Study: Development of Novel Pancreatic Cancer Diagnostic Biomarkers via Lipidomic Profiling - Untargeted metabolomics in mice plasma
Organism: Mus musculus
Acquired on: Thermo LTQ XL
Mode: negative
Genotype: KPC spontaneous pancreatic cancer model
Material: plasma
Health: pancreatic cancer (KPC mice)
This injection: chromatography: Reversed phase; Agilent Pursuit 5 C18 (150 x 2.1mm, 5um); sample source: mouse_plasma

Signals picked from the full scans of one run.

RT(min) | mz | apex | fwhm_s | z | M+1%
5.19 | 881.5 | 1.6e5 | 2 | - | -
5.23 | 77.2 | 1.8e5 | 16 | - | -
5.25 | 337.3 | 2.3e5 | 9 | - | -
5.27 | 503.3 | 1.0e7 | 5 | 1 | 30
5.27 | 368.3 | 7.9e6 | 5 | 1 | 23
5.27 | 324.3 | 3.2e6 | 5 | 1 | 21
5.27 | 459.3 | 1.7e5 | 2 | - | -
5.30 | 857.5 | 2.3e5 | 7 | - | -
5.31 | 370.3 | 3.1e5 | 7 | - | -
5.32 | 887.6 | 1.9e5 | 7 | - | -
5.33 | 402.3 | 2.3e5 | 3 | - | -
5.35 | 505.3 | 1.1e6 | 4 | 1 | 35
5.35 | 353.3 | 4.5e5 | 4 | - | -
5.36 | 321.3 | 2.6e5 | 7 | - | -
5.38 | 355.3 | 2.0e5 | 9 | - | -
5.45 | 338.3 | 2.2e5 | 3 | - | -
5.45 | 473.3 | 2.0e5 | 3 | - | -
5.46 | 901.5 | 3.8e5 | 4 | 1 | 48
5.46 | 369.3 | 3.7e5 | 10 | - | -
5.46 | 383.3 | 2.8e5 | 10 | - | -
5.46 | 397.4 | 2.2e5 | 9 | - | -
5.46 | 115.3 | 2.1e5 | 3 | - | -
5.46 | 411.4 | 1.8e5 | 8 | - | -
5.49 | 503.3 | 1.2e6 | 4 | 1 | 27
5.50 | 368.3 | 8.6e5 | 3 | - | -
5.50 | 459.3 | 3.0e5 | 4 | - | -
5.52 | 419.3 | 1.6e7 | 4 | 1 | 27
5.52 | 403.3 | 2.0e6 | 5 | 1 | 26
5.52 | 439.3 | 1.3e6 | 4 | 1 | 25
5.52 | 455.3 | 8.5e5 | 4 | 1 | 25
5.52 | 337.3 | 7.3e5 | 5 | - | -
5.52 | 441.3 | 4.8e5 | 4 | - | -
5.52 | 457.3 | 3.1e5 | 3 | - | -
5.52 | 324.3 | 2.7e5 | 5 | - | -
5.55 | 352.3 | 3.9e5 | 5 | - | -
5.55 | 487.3 | 2.9e5 | 5 | - | -
5.55 | 370.3 | 2.1e5 | 4 | - | -
5.58 | 386.3 | 2.1e5 | 3 | - | -
5.58 | 521.3 | 1.1e5 | 2 | - | -
5.59 | 449.3 | 7.5e5 | 4 | 1 | 28
